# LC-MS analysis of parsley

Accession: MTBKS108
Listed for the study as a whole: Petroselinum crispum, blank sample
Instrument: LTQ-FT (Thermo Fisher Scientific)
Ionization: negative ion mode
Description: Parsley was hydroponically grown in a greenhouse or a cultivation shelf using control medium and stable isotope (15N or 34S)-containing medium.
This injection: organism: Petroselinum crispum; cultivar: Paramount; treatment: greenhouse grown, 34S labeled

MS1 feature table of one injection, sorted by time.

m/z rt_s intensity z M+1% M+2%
581.5543 3428 5.1e4 - - -
526.1732 3428 5.0e4 - - -
514.1331 3428 4.6e4 - - -
552.4841 3428 4.5e4 - - -
480.4245 3428 4.2e4 - - -
649.9715 3428 4.0e4 - - -
441.9875 3428 3.4e4 - - -
552.4767 3428 3.3e4 - - -
223.2622 3428 3.2e4 - - -
409.2500 3428 3.0e4 - - -
513.1529 3428 2.6e4 - - -
356.4426 3428 2.5e4 - - -
1116.4112 3428 2.1e4 - - -
502.2566 3428 1.7e4 - - -
581.5680 3430 9.6e4 - - -
557.1070 3430 8.8e4 1 13 -
526.1819 3430 8.7e4 - - -
649.9859 3430 8.2e4 - - -
613.8805 3430 7.5e4 - - -
163.0401 3430 6.6e4 - - -
690.6073 3430 6.0e4 - - -
552.4919 3430 5.9e4 - - -
736.6488 3430 5.8e4 - - -
836.2004 3430 5.8e4 2 80 -
441.9964 3430 4.5e4 - - -
334.8463 3430 3.7e4 - - -
789.2616 3430 3.5e4 - - -
502.2640 3430 3.3e4 - - -
315.7125 3430 2.7e4 - - -
557.1540 3430 2.5e4 - - -
557.1620 3430 2.5e4 - - -
516.1485 3430 2.5e4 - - -
513.1507 3430 2.4e4 - - -
298.6468 3430 1.9e4 - - -
163.0405 3433 4.9e4 - - -
1394.7666 3433 3.0e4 2 91 -
1117.3218 3433 2.5e4 - - -
381.0274 3433 2.0e4 - - -
557.1699 3433 2.0e4 - - -
350.0967 3434 3.6e4 - - -
613.9069 3434 3.1e4 - - -
850.0060 3434 1.9e4 - - -
1106.1195 3434 1.8e4 - - -
1114.0355 3434 1.7e4 1 106 -
480.4384 3436 5.8e4 - - -
409.2626 3436 3.5e4 - - -
315.7207 3436 2.2e4 - - -
1207.2791 3438 4.2e4 1 53 -
442.0110 3438 2.6e4 - - -
356.4626 3438 1.8e4 - - -
649.9933 3440 4.5e4 - - -
690.6170 3440 3.4e4 - - -
1277.3232 3440 3.3e4 1 57 34
736.6569 3440 3.0e4 - - -
655.1075 3440 1.9e4 - - -
1169.1869 3442 3.6e4 1 61 -
1137.2496 3442 3.2e4 1 68 -
1153.2223 3442 2.4e4 1 68 -
1187.3993 3442 2.1e4 1 64 -
650.0155 3442 2.0e4 - - -
579.1128 3444 2.2e4 1 24 -
1139.2275 3444 1.7e4 1 66 -
675.1943 3446 4.0e4 1 38 -
1389.3776 3449 2.0e4 1 77 -
787.2459 3453 8.8e4 1 33 10
933.3194 3460 4.2e4 1 47 13
1189.2691 3462 6.5e4 1 58 20
979.3256 3462 3.1e4 1 51 14
587.1412 3465 4.1e4 1 27 -
571.1464 3472 2.2e4 1 23 -
563.1410 3477 2.0e4 - - -
855.2357 3480 5.7e4 1 42 9
731.1831 3480 3.2e4 1 31 7
789.2619 3490 2.1e4 1 42 14
599.2514 3496 5.4e4 1 31 5
817.2561 3506 5.1e4 1 35 10
895.3030 3511 3.8e4 1 41 13
943.2666 3516 9.1e4 1 48 14
427.1403 3516 2.1e4 1 18 -
935.4492 3519 4.2e4 1 46 13
933.4541 3519 1.8e4 1 53 -
307.0827 3519 1.7e4 - - -
357.1923 3521 2.3e4 1 17 -
933.3190 3524 8.3e4 1 41 15
1205.3366 3524 4.0e4 1 63 27
1135.3890 3524 1.7e4 1 51 17
661.2884 3526 4.2e4 1 30 7
587.1412 3526 3.0e4 1 32 6
857.2519 3534 5.1e4 1 49 12
963.3300 3534 2.3e4 1 59 15
1009.3352 3534 1.9e4 1 43 19
903.3089 3542 2.8e4 1 53 15
949.3140 3545 2.1e4 1 45 15
735.2148 3545 1.7e4 1 36 10
669.3858 3547 3.7e4 1 31 4
673.3080 3547 3.0e4 1 34 -
676.2713 3547 1.9e4 1 30 -
1231.3520 3555 2.8e4 1 65 28
779.1828 3560 4.3e4 1 37 9
735.1927 3560 2.2e4 1 35 11
979.3248 3563 7.1e4 1 48 17
1087.3092 3566 2.6e4 1 61 -
857.2521 3571 2.7e4 - - -
755.3858 3574 1.9e4 1 39 -
763.2091 3579 2.4e4 1 35 -
1173.3086 3587 7.8e4 1 59 22
943.2673 3587 3.1e4 1 46 16
799.2463 3590 2.1e4 1 38 11
1017.4408 3590 2.0e4 1 45 13
937.3145 3593 3.0e4 1 51 13
667.1670 3606 1.9e4 1 30 -
737.3598 3608 6.9e4 1 31 7
925.4813 3608 3.6e4 1 50 20
691.3546 3611 2.4e4 1 27 7
765.2250 3611 1.8e4 1 42 11
857.2521 3614 2.3e4 1 45 10
1117.2715 3636 4.8e4 - - -
643.2771 3642 8.9e4 1 31 5
799.2460 3656 1.7e4 1 42 11
933.3191 3659 2.0e4 1 56 13
933.3397 3693 5.6e4 1 44 12
793.4371 3708 8.4e4 1 42 10
809.3810 3717 4.4e4 1 35 9
933.3393 3734 1.8e4 - - -
557.2604 3743 4.7e4 1 23 3
1112.5122 3763 5.6e4 1 51 16
1110.5166 3763 2.5e4 1 59 -
1032.4941 3810 5.4e4 1 51 -
269.0458 3813 3.9e4 1 15 -
761.2082 3839 3.4e4 1 40 8
795.2502 3845 2.0e4 1 41 11
912.4334 3858 2.0e4 1 46 10
1002.4844 3863 6.2e4 1 48 -
703.1662 3866 7.7e4 1 33 5
1116.5328 3872 2.5e4 1 53 18
617.1666 3881 1.8e4 1 36 8
761.2083 3896 2.4e4 1 38 9
363.1815 3905 2.9e4 1 17 -
885.4216 3920 2.4e4 1 43 16
703.1659 3923 6.0e4 1 33 6
1116.5333 3953 1.8e4 1 57 19
1027.4957 3959 2.7e4 1 52 14
927.4330 3971 3.6e4 1 48 11
1016.4805 3996 4.6e4 1 52 13
859.2816 3996 4.2e4 1 45 12
1014.4851 3996 2.2e4 1 48 -
693.3333 4011 2.5e4 1 30 6
703.1665 4024 2.4e4 1 33 8
955.4271 4036 4.7e4 1 45 10
928.4644 4036 3.2e4 1 51 10
953.4318 4036 2.0e4 1 44 -
803.4060 4039 8.3e4 1 40 10
849.4120 4045 3.1e4 1 41 12
883.4165 4060 5.3e4 1 40 11
988.4854 4069 4.0e4 1 46 13
986.4903 4072 1.8e4 1 47 -
841.4317 4075 2.5e4 1 41 11
1062.5222 4111 2.3e4 1 53 17
695.3490 4159 5.1e4 1 29 6
649.3442 4159 1.8e4 1 30 6
954.4798 4171 5.8e4 1 44 12
952.4848 4171 2.6e4 1 48 -
1062.5226 4171 2.0e4 1 52 16
613.3227 4206 8.2e4 1 28 5
550.2397 4228 5.0e4 1 22 4
548.2440 4228 2.2e4 1 23 -
1453.4048 4234 2.0e4 3 258 -
954.4793 4244 4.1e4 1 47 14
952.4842 4244 1.8e4 1 59 -
648.3125 4250 2.9e4 1 33 6
581.2410 4289 2.0e4 1 28 4
923.3126 4301 7.3e4 1 53 15
397.1357 4329 4.3e4 1 11 -
711.3372 4329 3.4e4 1 33 26
738.3566 4329 2.1e4 1 22 7
1397.7384 4329 1.8e4 1 72 33
507.2968 4401 2.4e4 1 32 -
1017.5640 4404 3.8e4 1 51 17
249.1863 4404 3.1e4 1 17 -
521.2526 4406 2.1e4 1 24 30
675.3594 4414 6.7e4 1 31 6
503.1499 4423 5.1e4 1 32 8
1060.2164 4423 1.8e4 1 69 31
474.2625 4430 3.4e4 1 29 -
293.1758 4440 3.8e4 - - -
236.1056 4447 5.6e4 1 13 -
220.1471 4450 2.9e4 1 15 -
221.1549 4452 5.7e4 1 13 -
236.1056 4457 7.7e4 1 13 1
221.1550 4457 5.7e4 1 13 -
220.1471 4457 3.4e4 1 13 -
609.3409 4457 1.7e4 1 34 6
220.1471 4463 3.1e4 1 14 -
531.2813 4472 3.4e4 1 26 3
251.0716 4478 3.7e4 - - -
562.3148 4530 9.6e4 1 27 3
966.4436 4533 2.6e4 1 46 14
485.2829 4553 6.3e4 1 28 3
687.3598 4553 2.7e4 - - -
833.4440 4573 3.5e4 1 43 9
